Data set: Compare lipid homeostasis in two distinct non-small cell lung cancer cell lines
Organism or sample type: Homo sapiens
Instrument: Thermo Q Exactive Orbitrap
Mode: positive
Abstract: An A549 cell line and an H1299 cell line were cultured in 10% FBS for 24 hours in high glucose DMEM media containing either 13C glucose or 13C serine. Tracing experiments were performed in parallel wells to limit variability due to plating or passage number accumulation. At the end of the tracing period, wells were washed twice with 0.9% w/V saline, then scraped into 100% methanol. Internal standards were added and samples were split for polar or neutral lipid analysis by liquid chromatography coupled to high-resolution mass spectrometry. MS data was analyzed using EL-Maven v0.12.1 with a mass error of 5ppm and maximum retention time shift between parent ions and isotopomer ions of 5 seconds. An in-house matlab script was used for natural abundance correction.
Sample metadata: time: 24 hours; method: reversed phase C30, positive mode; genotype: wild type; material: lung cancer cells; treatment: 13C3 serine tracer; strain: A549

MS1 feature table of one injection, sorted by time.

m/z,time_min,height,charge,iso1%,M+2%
646.6330,33.42,3.1e5,-,-,-
801.7262,33.42,2.4e5,-,-,-
962.7350,33.42,2.4e5,-,-,-
802.7029,33.42,2.4e5,-,-,-
786.7439,33.42,2.2e5,-,-,-
786.7088,33.42,1.8e5,-,-,-
732.5465,33.42,1.8e5,-,-,-
411.0465,33.44,5.6e5,-,-,-
606.9701,33.44,2.2e5,-,-,-
217.0179,33.45,4.3e5,-,-,-
781.6924,33.45,2.4e5,-,-,-
1006.8610,33.47,6.2e5,-,-,-
365.3025,33.47,2.3e5,-,-,-
400.2540,33.47,2.0e5,-,-,-
370.3509,33.48,2.1e5,-,-,-
695.6938,33.48,1.9e5,-,-,-
384.2072,33.48,1.8e5,-,-,-
712.6418,33.50,1.8e5,-,-,-
606.4684,33.51,2.7e5,-,-,-
490.3846,33.51,2.3e5,-,-,-
709.6126,33.52,3.6e5,-,-,-
1007.8633,33.54,2.9e5,-,-,-
680.5790,33.54,2.6e5,-,-,-
847.6544,33.54,1.9e5,-,-,-
1022.8340,33.58,2.7e5,-,-,-
859.6842,33.58,2.2e5,-,-,-
741.7031,33.58,2.1e5,-,-,-
481.4432,33.58,2.1e5,-,-,-
518.2595,33.58,1.9e5,-,-,-
622.6323,33.58,1.8e5,-,-,-
1005.8573,33.60,9.1e5,-,-,-
679.5754,33.60,4.1e5,-,-,-
1056.9648,33.60,3.8e5,-,-,-
797.7237,33.60,2.0e5,-,-,-
802.7021,33.60,1.8e5,-,-,-
721.5850,33.60,1.8e5,-,-,-
813.7164,33.60,1.8e5,-,-,-
1014.9458,33.62,3.0e5,-,-,-
577.9495,33.62,2.3e5,-,-,-
241.2272,33.62,2.0e5,-,-,-
